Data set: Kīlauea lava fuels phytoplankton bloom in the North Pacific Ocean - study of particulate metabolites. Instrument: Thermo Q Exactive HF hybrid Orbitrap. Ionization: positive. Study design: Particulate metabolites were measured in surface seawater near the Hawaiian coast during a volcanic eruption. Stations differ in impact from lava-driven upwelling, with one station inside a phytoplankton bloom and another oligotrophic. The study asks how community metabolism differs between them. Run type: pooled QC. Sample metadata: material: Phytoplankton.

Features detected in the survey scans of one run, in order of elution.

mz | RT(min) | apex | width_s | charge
133.0794 | 16.69 | 3.7e4 | 13 | -
178.0356 | 16.69 | 3.5e4 | 11 | -
199.1805 | 16.70 | 1.4e5 | 23 | 1
187.1264 | 16.70 | 1.3e5 | 18 | -
144.1384 | 16.70 | 1.0e5 | 27 | -
198.1852 | 16.70 | 8.0e4 | 16 | -
140.1433 | 16.70 | 6.2e4 | 17 | -
172.1525 | 16.70 | 7.8e4 | 24 | -
228.2321 | 16.71 | 7.1e4 | 20 | -
158.0964 | 16.71 | 3.2e4 | 22 | -
415.2114 | 16.78 | 3.5e4 | 129 | -
213.9244 | 16.79 | 4.6e4 | 6 | 3
145.0755 | 16.79 | 3.7e4 | 3 | -
145.0728 | 16.79 | 5.4e4 | 5 | -
215.8971 | 16.82 | 7.4e4 | 149 | -
231.1432 | 16.83 | 3.3e4 | 100 | -
200.9622 | 16.84 | 9.8e4 | 154 | -
277.8499 | 16.84 | 4.3e4 | 150 | -
91.0296 | 16.85 | 1.1e5 | 47 | -
196.0068 | 16.86 | 1.0e5 | 178 | -
144.8914 | 16.87 | 4.6e4 | 2 | -
145.0751 | 16.88 | 4.1e4 | 4 | -
217.8941 | 16.88 | 8.4e4 | 165 | -
144.8902 | 16.91 | 7.8e4 | 3 | -
146.8867 | 16.91 | 3.5e4 | 2 | -
273.8555 | 16.92 | 5.3e4 | 136 | -
198.9650 | 16.96 | 1.2e5 | 175 | -
194.0097 | 16.97 | 1.2e5 | 210 | -
142.9385 | 16.97 | 3.7e4 | 205 | -
104.1074 | 16.98 | 1.4e5 | 116 | -
219.8914 | 16.99 | 4.1e4 | 133 | -
145.0725 | 17.01 | 5.5e4 | 3 | -
144.8904 | 17.02 | 7.9e4 | 2 | -
145.0755 | 17.02 | 5.7e4 | 2 | -
146.8865 | 17.02 | 3.5e4 | 4 | -
213.9251 | 17.02 | 3.1e4 | 2 | -
275.8528 | 17.03 | 7.1e4 | 132 | -
375.7780 | 17.07 | 3.5e4 | 78 | -
250.9877 | 17.10 | 7.5e4 | 177 | -
115.0605 | 17.12 | 3.3e4 | 4 | -
145.0725 | 17.22 | 4.5e4 | 4 | -
298.8901 | 17.24 | 3.5e4 | 72 | -
317.8194 | 17.26 | 4.5e4 | 78 | -
315.8222 | 17.38 | 3.7e4 | 80 | -
123.0489 | 17.44 | 4.2e4 | 4 | -
123.0490 | 17.53 | 3.7e4 | 29 | -
169.0886 | 17.65 | 4.4e4 | 50 | -
144.5320 | 17.65 | 3.2e4 | 4 | -
349.9580 | 17.67 | 3.3e4 | 129 | -
720.0197 | 17.69 | 8.9e4 | 208 | -
281.9581 | 17.69 | 4.3e4 | 80 | -
726.9718 | 17.69 | 3.3e4 | 129 | -
144.8901 | 17.70 | 6.5e4 | 2 | -
145.0728 | 17.70 | 5.3e4 | 2 | -
722.0167 | 17.71 | 5.6e4 | 168 | -
225.1961 | 17.71 | 7.5e4 | 129 | -
716.0258 | 17.72 | 9.6e4 | 195 | -
173.0785 | 17.73 | 4.5e4 | 78 | -
341.0085 | 17.73 | 3.9e4 | 161 | -
138.9064 | 17.75 | 7.7e4 | 71 | -
96.9222 | 17.75 | 6.6e4 | 70 | -
94.5459 | 17.76 | 1.2e5 | 7 | -
158.1539 | 17.77 | 9.4e4 | 224 | -
722.9783 | 17.77 | 6.7e4 | 171 | -
725.9365 | 17.77 | 3.4e4 | 25 | -
298.7873 | 17.77 | 9.4e4 | 63 | -
196.8651 | 17.77 | 8.2e4 | 145 | -
720.9813 | 17.77 | 5.9e4 | 151 | -
126.1027 | 17.77 | 5.0e4 | 1 | -
727.9336 | 17.77 | 3.7e4 | 29 | -
162.9070 | 17.77 | 9.6e4 | 45 | -
103.9558 | 17.78 | 3.4e5 | 169 | -
144.5320 | 17.78 | 3.6e4 | 7 | -
145.4342 | 17.78 | 3.4e4 | 7 | -
309.1308 | 17.79 | 4.8e4 | 79 | -
223.8966 | 17.79 | 7.9e4 | 50 | -
414.7046 | 17.80 | 4.0e4 | 59 | -
442.9312 | 17.80 | 3.4e4 | 33 | -
325.8404 | 17.81 | 3.2e4 | 34 | -
217.1045 | 17.81 | 7.4e4 | 83 | -
724.9750 | 17.81 | 5.5e4 | 74 | -
171.0994 | 17.82 | 3.5e4 | 87 | -
254.8236 | 17.82 | 4.2e4 | 45 | -
406.7444 | 17.82 | 3.2e4 | 23 | -
262.9262 | 17.83 | 6.4e4 | 37 | -
121.9746 | 17.83 | 4.3e4 | 43 | -
347.9610 | 17.83 | 4.2e4 | 113 | -
420.3319 | 17.83 | 3.3e4 | 82 | -
103.9558 | 17.84 | 3.6e5 | 4 | -
94.5462 | 17.84 | 1.0e5 | 11 | -
144.8901 | 17.85 | 7.8e4 | 6 | -
201.1503 | 17.85 | 5.6e4 | 50 | -
145.0758 | 17.85 | 3.9e4 | 2 | -
146.8861 | 17.85 | 3.5e4 | 3 | -
103.9558 | 17.88 | 3.7e5 | 3 | -
198.8621 | 17.88 | 8.0e4 | 156 | -
308.8161 | 17.88 | 3.7e4 | 22 | -
203.9335 | 17.89 | 8.1e4 | 41 | -
107.9671 | 17.90 | 6.6e4 | 27 | -
180.8729 | 17.91 | 1.1e5 | 50 | -
